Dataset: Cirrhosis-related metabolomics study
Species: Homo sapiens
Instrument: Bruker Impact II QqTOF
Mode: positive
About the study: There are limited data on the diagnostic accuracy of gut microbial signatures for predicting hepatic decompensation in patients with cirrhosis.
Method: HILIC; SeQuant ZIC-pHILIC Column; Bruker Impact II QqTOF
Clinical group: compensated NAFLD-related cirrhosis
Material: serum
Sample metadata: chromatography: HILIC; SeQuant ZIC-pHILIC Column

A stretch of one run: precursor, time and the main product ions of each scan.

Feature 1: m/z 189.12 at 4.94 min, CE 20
strong (>30%): 67.06 93.07 95.09 109.11 137.10
medium (5-30%): 119.09 155.11

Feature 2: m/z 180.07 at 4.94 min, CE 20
strong (>30%): 105.04

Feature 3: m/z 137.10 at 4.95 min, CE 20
strong (>30%): 92.05

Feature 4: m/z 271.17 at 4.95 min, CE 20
strong (>30%): 84.05 89.06 97.11 101.08 103.04 130.06 147.08

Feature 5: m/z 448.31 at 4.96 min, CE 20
strong (>30%): 412.29 414.31
medium (5-30%): 76.04 227.13 337.26 411.25 413.29 415.31 448.31

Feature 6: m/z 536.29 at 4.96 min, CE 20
strong (>30%): 151.04 325.22 327.24 343.23 345.25 347.27
medium (5-30%): 95.09

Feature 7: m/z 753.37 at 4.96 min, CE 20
strong (>30%): 89.06 103.08 133.09 147.11 177.12 184.08
medium (5-30%): 87.05 101.06 129.10 161.12 191.13

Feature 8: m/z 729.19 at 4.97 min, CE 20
strong (>30%): 89.06 103.08 133.09
medium (5-30%): 129.10 147.11 177.12 184.08 191.13

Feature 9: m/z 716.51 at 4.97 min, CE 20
strong (>30%): 89.06 103.08 133.09 177.12 191.13
medium (5-30%): 87.05 87.08 101.06 147.11 161.12

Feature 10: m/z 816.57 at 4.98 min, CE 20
strong (>30%): 87.05 89.06 103.08 117.10 133.09 147.11 153.07 191.13 496.35 520.35
medium (5-30%): 87.08 177.12 205.15

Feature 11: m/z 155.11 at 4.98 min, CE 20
strong (>30%): 92.05 108.05 136.04 153.07
medium (5-30%): 80.05 95.09 110.06 126.06

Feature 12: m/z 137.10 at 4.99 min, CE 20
strong (>30%): 92.05 108.05

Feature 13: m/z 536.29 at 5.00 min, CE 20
strong (>30%): 151.04 325.22 327.24 343.23 345.25 347.26
medium (5-30%): 81.07 95.09 109.11 123.12 329.25 344.24

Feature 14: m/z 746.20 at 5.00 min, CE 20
strong (>30%): 89.06 103.08 133.09 147.11
medium (5-30%): 87.05 115.12 129.10 131.11 177.12 191.13

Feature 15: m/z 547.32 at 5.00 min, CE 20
strong (>30%): 104.11 184.08 414.31 545.35 547.37
medium (5-30%): 185.08 197.09 335.19 415.31 432.32 433.33 544.35

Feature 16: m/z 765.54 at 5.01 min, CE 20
strong (>30%): 87.05 89.06 103.08 133.09 147.11 177.12
medium (5-30%): 73.07 87.08 101.06 101.10 191.13 205.15

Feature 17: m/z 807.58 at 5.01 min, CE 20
strong (>30%): 89.06 101.10 103.08 133.09 147.11 184.08 191.13 807.58
medium (5-30%): 73.03 101.06 117.10 177.12 205.15

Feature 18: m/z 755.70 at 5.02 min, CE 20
strong (>30%): 89.06 133.09 184.08
medium (5-30%): 87.08 101.10 103.08 115.12 129.10 147.11 177.12 191.13

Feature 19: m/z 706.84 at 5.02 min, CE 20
strong (>30%): 89.06 103.08 133.09 147.11 184.08 704.59
medium (5-30%): 87.05 101.06 177.12 191.13 205.15 703.59

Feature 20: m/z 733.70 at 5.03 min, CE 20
strong (>30%): 89.06 103.08 133.09
medium (5-30%): 73.03 87.05 101.07 115.12 147.11 159.15 177.12 184.08 191.13

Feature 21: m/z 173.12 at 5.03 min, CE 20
strong (>30%): 67.06 72.08 87.03 93.08 95.09 109.11 137.10
medium (5-30%): 71.05

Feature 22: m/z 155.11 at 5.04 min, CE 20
strong (>30%): 92.05 108.05 136.04 153.07
medium (5-30%): 80.05 95.09 110.06

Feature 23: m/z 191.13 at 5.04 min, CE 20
strong (>30%): 67.06 95.09 137.10
medium (5-30%): 69.04 71.05 91.06 93.07 96.09 109.11 119.09 155.11

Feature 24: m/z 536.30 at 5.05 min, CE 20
strong (>30%): 95.09 109.11 151.04 325.22 327.24 343.23 345.25 347.27
medium (5-30%): 81.07 85.03 123.12 159.03 326.23 329.25 344.24 536.30

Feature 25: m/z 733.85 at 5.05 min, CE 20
strong (>30%): 89.06 103.08 133.09
medium (5-30%): 87.05 87.08 101.10 131.11 147.11 161.12 177.12 191.14

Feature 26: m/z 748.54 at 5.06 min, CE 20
strong (>30%): 89.06 103.08 133.09 147.11 177.12
medium (5-30%): 101.06 115.12 191.13 249.18

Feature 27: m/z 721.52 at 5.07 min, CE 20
strong (>30%): 89.06 103.08 133.09 147.11
medium (5-30%): 87.05 87.08 101.10 177.12 191.13

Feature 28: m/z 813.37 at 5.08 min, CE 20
strong (>30%): 89.06 103.08 133.09 145.13 147.11 153.07 184.08 191.13 496.35 810.61
medium (5-30%): 87.08 101.06 117.10 129.10 131.11 177.12 497.35 811.61

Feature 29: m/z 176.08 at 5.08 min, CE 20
strong (>30%): 72.08 87.03
medium (5-30%): 86.99 130.07 159.05 176.08

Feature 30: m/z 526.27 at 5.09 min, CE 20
strong (>30%): 104.11 184.08 463.24 524.38
medium (5-30%): 287.21 288.21 464.25 523.37 526.27 526.39
weak (<5%): 105.12 141.02 185.08 465.25

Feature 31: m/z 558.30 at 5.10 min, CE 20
strong (>30%): 347.23
medium (5-30%): 165.10 329.22 348.23 558.30

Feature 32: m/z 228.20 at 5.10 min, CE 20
strong (>30%): 67.06 95.09 175.16

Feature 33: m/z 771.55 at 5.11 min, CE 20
strong (>30%): 89.06 103.08 133.09 147.11
medium (5-30%): 73.07 87.05 87.08 101.06 101.10 145.13 177.12 191.14

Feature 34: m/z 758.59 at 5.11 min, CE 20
strong (>30%): 184.08 758.58
medium (5-30%): 89.06 101.06 103.08 117.10 133.09 147.11 177.12 185.08 191.13 756.56
weak (<5%): 73.07 87.05 87.09 129.10

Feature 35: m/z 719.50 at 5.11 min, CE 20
strong (>30%): 89.06 103.08 133.09 147.11 177.12 191.13
medium (5-30%): 87.05 145.13

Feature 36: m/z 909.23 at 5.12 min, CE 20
strong (>30%): 89.06 103.08 133.09 496.35 629.55

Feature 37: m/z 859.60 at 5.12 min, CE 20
strong (>30%): 89.06 103.08 133.09 147.11
medium (5-30%): 101.06 101.10 161.12 177.12 191.13

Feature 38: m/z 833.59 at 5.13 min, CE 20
strong (>30%): 89.06 103.08 133.09 147.11 177.12
medium (5-30%): 87.05 87.09 101.07 101.10 117.10 131.11 145.13 159.14 161.12 191.13 205.15 496.35 520.35

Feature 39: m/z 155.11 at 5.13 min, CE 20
strong (>30%): 136.04 153.07
medium (5-30%): 67.06 69.07 80.05 92.05 93.07 95.02 95.09 108.05 110.06 155.06

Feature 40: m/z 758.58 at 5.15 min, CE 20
strong (>30%): 184.08 758.58
medium (5-30%): 89.06 103.08 133.09 147.11 177.12 191.13 756.56
weak (<5%): 73.03 87.05 87.08 101.06 101.10 117.10 129.10 145.13 205.15

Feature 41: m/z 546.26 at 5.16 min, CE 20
strong (>30%): 104.11 184.08 197.09 544.35 546.36
medium (5-30%): 198.09 335.19 353.20 414.31 415.31

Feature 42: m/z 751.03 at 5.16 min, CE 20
strong (>30%): 89.06 103.08 133.09 147.11
medium (5-30%): 73.07 87.05 87.08 101.06 115.12 129.10 131.11 145.13 177.12 191.13 205.15 249.18 301.13

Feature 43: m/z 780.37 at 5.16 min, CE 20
strong (>30%): 89.06 103.08 133.09 147.11 184.08
medium (5-30%): 87.05 87.08 101.06 101.10 115.12 117.10 131.11 161.12 177.12 191.13 205.15 235.16 780.56

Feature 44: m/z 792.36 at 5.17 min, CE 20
strong (>30%): 87.08 89.06 103.08 133.09 147.11 177.12 496.35
medium (5-30%): 85.07 101.06 101.10 115.12 131.11 159.14 161.12 184.08 191.13

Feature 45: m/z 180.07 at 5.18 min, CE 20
strong (>30%): 105.04
medium (5-30%): 106.04

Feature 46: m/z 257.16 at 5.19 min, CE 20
strong (>30%): 84.05 130.06
medium (5-30%): 83.09 111.09 129.07 147.08

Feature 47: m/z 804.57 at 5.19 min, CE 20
strong (>30%): 89.06 103.08 133.09 147.11 184.08
medium (5-30%): 73.07 85.07 87.09 101.06 117.10 131.11 145.13 159.14 177.12 191.13

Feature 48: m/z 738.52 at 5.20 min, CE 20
strong (>30%): 89.06 103.08 133.09 147.11
medium (5-30%): 85.07 87.05 87.08 101.06 101.10 117.10 129.10 145.13 177.12 191.13 249.18

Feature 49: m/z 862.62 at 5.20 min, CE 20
strong (>30%): 89.06 103.08 133.09 147.11
medium (5-30%): 85.07 87.05 87.08 115.12 131.11 177.12 191.14 205.15

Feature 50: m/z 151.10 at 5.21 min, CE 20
strong (>30%): 86.06 92.05 108.05 136.04
medium (5-30%): 80.05 110.07

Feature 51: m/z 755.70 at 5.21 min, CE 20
strong (>30%): 89.06 133.09 184.08
medium (5-30%): 73.03 73.07 85.07 87.05 87.09 101.06 101.10 103.08 117.10 129.10 131.11 147.11 177.12 191.14 205.15

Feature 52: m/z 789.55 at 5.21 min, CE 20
strong (>30%): 89.06 103.08 133.09 147.11 184.08 786.61 787.61
medium (5-30%): 73.03 73.07 87.05 87.08 101.06 101.10 117.10 129.10 177.12 191.13 205.15

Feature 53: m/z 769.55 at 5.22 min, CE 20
strong (>30%): 87.08 89.06 103.08 133.09 147.11 177.12
medium (5-30%): 73.07 87.05 101.06 101.10 129.10 131.11 145.13 159.14 184.08 191.13 235.16 249.18

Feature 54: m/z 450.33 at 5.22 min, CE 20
strong (>30%): 412.29 414.31
medium (5-30%): 76.04 158.09 321.27 337.26 339.28 413.29 415.31 432.32 433.32 450.33

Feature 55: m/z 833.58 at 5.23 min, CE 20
strong (>30%): 89.06 103.08 133.09 147.11 191.13
medium (5-30%): 73.03 87.08 115.12 117.10 145.13 177.12

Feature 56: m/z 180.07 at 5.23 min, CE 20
strong (>30%): 105.04
medium (5-30%): 106.04
weak (<5%): 77.04 95.05

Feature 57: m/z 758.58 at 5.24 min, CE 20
strong (>30%): 184.08 758.58
medium (5-30%): 89.06 103.08 133.09 147.11 756.56
weak (<5%): 87.05 87.08 101.10 115.12 117.10 131.11 161.13 177.12 185.08 191.13 205.15

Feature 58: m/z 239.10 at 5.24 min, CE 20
strong (>30%): 85.03 101.06 105.04 145.05 179.08 193.09 203.10
medium (5-30%): 239.10

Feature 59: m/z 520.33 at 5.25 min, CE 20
strong (>30%): 104.11 184.08 520.35
weak (<5%): 86.10 105.12 185.08 502.34

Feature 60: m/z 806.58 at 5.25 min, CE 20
strong (>30%): 89.06 103.08 133.09 147.11 184.08 806.57
medium (5-30%): 87.05 87.08 101.06 101.10 115.12 117.10 129.10 131.11 177.12 191.13 205.15 301.12

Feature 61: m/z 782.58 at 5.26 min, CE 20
strong (>30%): 89.06 184.08 782.58
medium (5-30%): 87.08 101.10 103.08 115.12 117.10 129.10 131.11 133.09 145.13 147.11 159.14 177.12 191.13 205.15 780.56

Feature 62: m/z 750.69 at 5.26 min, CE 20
strong (>30%): 89.06 103.08 133.09 147.11 301.13
medium (5-30%): 73.07 87.05 87.08 101.06 101.10 115.12 129.10 145.13 161.12 177.12 191.13 235.16 748.53

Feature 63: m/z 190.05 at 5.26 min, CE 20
strong (>30%): 95.09 137.10
medium (5-30%): 67.06 69.04 71.05 91.06 93.07 96.09 109.11 119.09 144.05 155.11 162.06 190.06

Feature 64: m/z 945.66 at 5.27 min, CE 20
strong (>30%): 496.35
medium (5-30%): 89.06 133.09 147.11 497.36 498.35 945.66

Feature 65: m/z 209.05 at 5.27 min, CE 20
strong (>30%): 87.05 105.00
medium (5-30%): 119.02

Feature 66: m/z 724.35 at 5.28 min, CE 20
strong (>30%): 89.06 103.08 133.09 147.11
medium (5-30%): 73.03 73.07 87.05 87.08 101.06 101.10 117.10 131.11 145.13 159.14 161.12 177.12 191.13

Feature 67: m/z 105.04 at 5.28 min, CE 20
strong (>30%): 77.04 95.05 105.04 105.05

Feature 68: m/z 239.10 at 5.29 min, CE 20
strong (>30%): 85.03 101.06 105.04 145.06 179.08 193.09 203.10 239.10
medium (5-30%): 180.07 185.09

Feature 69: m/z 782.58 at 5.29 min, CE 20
strong (>30%): 184.08 782.58
medium (5-30%): 85.07 87.08 89.06 101.10 103.08 117.10 133.09 145.13 147.11 177.12 185.08 191.13 780.56
weak (<5%): 87.05 101.06 115.12

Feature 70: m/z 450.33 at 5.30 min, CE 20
strong (>30%): 414.31
medium (5-30%): 76.04 321.27 339.28 412.29 413.30 415.32 432.32 433.32 450.33
weak (<5%): 149.14 201.17

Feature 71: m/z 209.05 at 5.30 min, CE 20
strong (>30%): 87.05 105.00
medium (5-30%): 119.02

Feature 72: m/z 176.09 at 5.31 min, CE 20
strong (>30%): 72.08 87.03 159.05
medium (5-30%): 74.01 105.04 130.07 176.08

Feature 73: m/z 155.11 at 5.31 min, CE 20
strong (>30%): 80.05 92.05 108.05 136.04 153.07
medium (5-30%): 95.09

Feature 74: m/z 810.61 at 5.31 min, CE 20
strong (>30%): 89.06 103.08 133.09 147.11 184.08 808.60 810.61
medium (5-30%): 87.08 101.10 115.12 117.10 131.11 177.12 191.13 235.16 301.13 496.34 807.58
